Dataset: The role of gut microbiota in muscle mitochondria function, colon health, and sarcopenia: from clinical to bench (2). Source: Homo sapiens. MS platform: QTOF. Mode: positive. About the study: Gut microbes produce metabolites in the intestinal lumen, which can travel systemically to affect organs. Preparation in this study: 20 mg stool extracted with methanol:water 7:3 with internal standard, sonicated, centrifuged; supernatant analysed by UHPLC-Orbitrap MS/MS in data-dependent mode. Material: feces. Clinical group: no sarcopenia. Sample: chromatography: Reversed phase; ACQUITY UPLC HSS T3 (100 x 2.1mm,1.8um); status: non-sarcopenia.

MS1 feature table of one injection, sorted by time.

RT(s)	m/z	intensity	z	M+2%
154	267.017	5.2e2	-	-
154	160.991	4.0e2	-	-
154	179.070	3.8e2	-	-
154	241.106	3.5e2	-	-
154	71.049	3.5e2	-	-
154	185.116	2.9e2	-	-
154	83.050	2.8e2	-	-
154	311.109	5.5e2	-	-
155	251.089	6.1e2	-	-
155	366.238	5.4e2	-	-
156	326.037	6.9e2	-	-
156	435.183	4.8e2	-	-
156	158.018	2.5e2	-	-
156	430.227	4.0e2	-	-
156	272.937	3.2e2	-	-
156	157.086	2.6e2	-	-
157	314.181	1.1e3	-	-
157	245.186	9.3e2	-	-
157	190.123	9.1e2	-	-
157	297.155	6.2e2	-	-
157	474.253	5.4e2	-	-
157	479.208	4.3e2	-	-
158	72.081	4.1e2	-	-
158	143.019	2.9e2	-	-
158	339.212	5.0e2	-	-
159	285.145	3.8e2	-	-
159	210.113	5.1e2	-	-
159	153.980	2.8e2	-	-
160	89.060	5.8e2	-	-
160	133.086	3.7e2	-	-
160	259.939	3.5e2	-	-
161	137.060	5.5e2	-	-
161	123.081	3.1e2	-	-
161	85.029	2.7e2	-	-
161	295.164	3.8e2	-	-
161	207.102	2.7e2	-	-
162	169.086	1.1e3	-	-
162	193.084	6.8e2	-	-
162	155.107	4.5e2	-	-
163	223.142	8.1e2	-	-
